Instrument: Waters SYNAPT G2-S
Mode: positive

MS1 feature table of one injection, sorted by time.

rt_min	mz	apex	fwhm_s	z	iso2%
12.51	822.743	6.7e2	5	-	-
12.51	818.671	4.5e2	56	-	-
12.51	476.408	4.2e2	6	-	-
12.53	689.483	7.0e2	15	1	-
12.53	827.708	4.5e2	24	-	-
12.57	284.331	6.6e2	74	-	-
12.58	776.536	5.9e2	19	-	-
12.58	869.687	4.2e2	8	-	-
12.60	733.534	5.6e2	9	-	-
12.62	633.505	5.1e2	6	-	-
12.62	533.310	4.9e2	21	-	-
12.62	849.770	4.8e2	20	-	-
12.63	796.737	1.0e3	24	1	-
12.63	831.681	8.6e2	30	-	-
12.63	780.589	8.3e2	15	1	-
12.63	493.350	6.2e2	39	-	-
12.63	726.533	5.4e2	33	-	-
12.63	830.672	4.3e2	5	-	-
12.63	845.709	4.2e2	11	-	-
12.66	441.297	1.4e3	29	1	-
12.66	850.781	8.0e2	12	-	-
12.66	649.480	7.2e2	23	1	-
12.66	794.718	6.6e2	15	-	-
12.66	826.624	6.1e2	34	-	-
12.66	803.652	5.9e2	43	-	-
12.66	858.699	5.6e2	28	-	-
12.66	766.692	5.4e2	8	-	-
12.66	485.301	5.2e2	26	-	-
12.66	815.655	5.2e2	30	1	-
12.66	841.658	5.1e2	20	-	-
12.66	823.759	5.1e2	16	-	-
12.66	768.707	4.9e2	27	-	-
12.66	876.805	4.6e2	13	-	-
12.66	877.805	4.4e2	31	-	-
12.66	870.744	4.3e2	31	1	-
12.68	845.698	8.4e2	26	1	-
12.68	789.639	6.1e2	25	1	-
12.68	895.714	4.9e2	16	-	-
12.70	781.091	4.9e2	23	2	-
12.71	719.521	8.8e2	15	1	-
12.71	577.335	6.5e2	21	1	-
12.73	738.578	5.9e2	15	-	-
12.73	457.268	5.4e2	9	-	-
12.73	1084.808	4.3e2	11	1	-
12.75	822.754	7.1e2	14	-	-
12.75	703.545	5.5e2	28	-	-
12.75	638.482	4.9e2	14	-	-
12.75	838.784	4.8e2	96	-	-
12.75	701.532	4.4e2	20	-	-
12.75	702.537	4.4e2	31	-	-
12.77	668.618	5.4e3	7	1	14
12.77	836.769	7.2e2	28	-	-
12.77	556.410	6.8e2	16	-	-
12.77	876.796	5.0e2	11	-	-
12.78	717.509	7.1e2	9	1	36
12.78	841.667	5.7e2	17	-	-
12.78	801.698	4.5e2	8	-	-
12.78	870.642	4.3e2	14	-	-
12.80	782.596	7.0e2	16	-	-
12.80	495.353	4.6e2	22	-	-
12.82	279.093	1.6e3	192	-	-
12.82	689.487	5.4e2	18	-	-
12.82	898.776	5.1e2	14	-	-
12.82	696.578	4.2e2	23	-	-
12.82	770.558	4.1e2	20	-	-
12.83	401.238	9.3e2	28	-	-
12.83	551.628	9.0e2	7	1	-
12.83	871.715	7.5e2	13	1	-
12.83	1040.781	6.5e2	18	1	-
12.83	601.434	5.7e2	20	-	-
12.85	717.499	6.3e2	12	-	-
12.85	733.536	6.0e2	5	-	-
12.85	970.734	6.0e2	15	1	-
12.85	682.504	4.6e2	17	-	-
12.85	815.708	4.4e2	20	-	-
12.87	776.546	5.5e2	9	1	-
12.87	705.503	5.3e2	17	-	-
12.89	638.606	1.5e3	7	1	-
12.89	997.766	6.1e2	12	1	-
12.89	794.726	5.1e2	15	1	-
12.89	715.488	4.8e2	10	-	-
12.90	644.457	1.2e3	10	-	-
12.90	395.206	5.6e2	11	-	-
12.90	874.783	4.6e2	33	-	-
12.90	462.291	4.2e2	30	-	-
12.93	824.768	1.4e3	9	1	-
12.93	831.680	1.0e3	14	-	-
12.93	441.299	9.8e2	9	-	-
12.93	926.715	9.6e2	11	-	-
12.93	848.769	8.8e2	16	-	-
12.93	808.735	6.9e2	42	1	-
12.93	806.720	5.9e2	4	-	-
12.93	834.756	5.8e2	12	-	-
12.93	851.787	5.1e2	6	-	-
12.93	855.684	5.1e2	11	1	-
12.93	919.713	4.9e2	16	-	-
12.93	844.684	4.8e2	13	-	-
12.93	768.702	4.5e2	10	1	-
12.93	811.755	4.5e2	24	-	-
12.93	841.725	4.4e2	9	-	-
12.93	857.713	4.3e2	9	-	-
12.93	837.773	4.3e2	17	-	-
12.93	813.695	4.2e2	14	-	-
12.93	869.687	4.2e2	9	-	-
12.95	996.754	1.4e3	14	1	27
12.95	504.438	7.0e2	7	-	-
12.95	520.410	4.7e2	5	-	-
12.95	357.209	4.6e2	6	-	-
12.95	792.584	4.3e2	5	-	-
12.97	738.571	5.7e2	23	-	-
12.98	355.284	5.9e3	8	1	-
12.98	383.315	3.2e3	5	1	-
12.98	1075.833	3.2e3	5	1	25
12.98	1091.808	2.5e3	5	1	-
13.00	952.728	1.6e3	9	1	-
13.00	439.194	4.8e2	27	-	-
13.00	594.367	4.3e2	21	-	-
13.02	440.971	1.8e3	5	-	-
13.02	361.014	1.3e3	5	-	-
13.02	908.703	1.0e3	8	1	-
13.02	500.908	8.3e2	4	-	-
13.02	818.605	5.9e2	7	-	-
13.02	478.925	5.5e2	5	-	-
13.02	909.699	4.9e2	6	-	-
13.02	686.554	4.2e2	5	-	-
13.02	876.802	4.2e2	11	-	-
13.03	420.041	5.2e3	4	1	-
13.03	340.084	2.7e3	4	-	-
13.03	382.996	2.4e3	4	1	-
13.03	345.040	2.0e3	4	-	-
13.03	367.021	1.9e3	4	-	-
13.03	424.997	1.5e3	4	-	-
13.03	462.952	1.3e3	5	-	-
13.03	123.044	1.2e3	4	-	-
13.03	446.978	1.2e3	3	-	-
13.03	369.026	1.1e3	4	-	-
13.03	484.934	1.0e3	3	-	-
13.03	468.961	6.7e2	5	-	-
13.03	882.683	6.2e2	10	1	-
13.03	240.233	5.3e2	15	-	-
13.05	792.590	1.8e3	5	1	-
13.05	187.144	5.4e2	5	-	-
13.05	131.064	4.5e2	5	-	-
13.05	172.095	4.3e2	16	-	-
13.07	124.087	1.1e3	14	1	-
13.07	194.117	8.6e2	4	-	-
13.07	165.114	5.0e2	5	-	-
13.09	230.140	5.9e2	5	-	-
13.10	125.987	3.7e3	4	-	-
13.12	144.992	4.4e3	8	-	-
13.15	982.223	9.2e3	6	-	-
13.15	985.538	9.1e3	6	-	-
13.15	982.326	8.9e3	6	-	-
13.15	1036.900	8.8e3	6	-	-
13.15	1166.201	8.8e3	7	-	-
13.15	1039.290	8.6e3	6	1	-
13.15	984.960	8.6e3	4	-	-
13.15	985.691	8.6e3	6	-	-
13.15	1170.262	8.4e3	7	-	-
13.15	1100.481	8.3e3	7	3	-
13.15	1036.622	7.9e3	5	3	-
13.15	1039.622	7.8e3	7	2	-
13.15	984.800	7.7e3	6	1	-
13.15	1169.387	7.3e3	7	-	-
13.15	1166.138	7.2e3	7	-	-
13.15	1098.010	7.1e3	6	-	-
13.15	982.118	7.0e3	8	-	-
13.15	1166.078	6.9e3	7	-	-
13.15	1039.678	6.8e3	7	2	-
13.15	1037.017	6.7e3	7	-	-
13.15	1112.371	6.7e3	9	-	-
13.15	1169.513	6.4e3	6	2	-
13.15	1169.448	6.4e3	7	1	-
13.15	985.432	5.7e3	8	-	-
13.15	1036.843	5.7e3	7	-	-
13.15	1169.136	5.7e3	7	-	-
13.15	984.902	5.6e3	6	-	-
13.15	985.009	5.5e3	7	1	-
13.15	1181.770	5.3e3	6	-	-
13.15	1101.895	5.3e3	7	-	-
13.15	935.659	5.1e3	6	-	-
13.15	1101.840	5.1e3	7	-	-
13.15	1040.066	4.8e3	6	3	-
13.15	1181.517	4.7e3	7	-	-
13.15	1050.518	4.2e3	8	-	-
13.15	984.641	4.2e3	6	-	-
13.15	1166.637	4.1e3	7	-	-
13.15	985.381	3.8e3	6	-	-
13.15	935.509	3.6e3	8	-	-
13.15	1166.574	3.5e3	7	-	-
13.15	933.160	3.4e3	7	-	-
13.15	1169.635	3.3e3	7	2	-
13.15	1037.118	2.6e3	9	-	-
13.15	1168.389	2.6e3	7	-	-
13.15	1039.781	2.3e3	8	-	-
13.15	1037.184	1.7e3	9	-	-
13.15	1168.445	1.7e3	7	2	-
13.15	1182.213	1.6e3	7	-	-
13.17	1100.069	9.4e3	6	-	-
13.17	1170.391	9.3e3	6	-	-
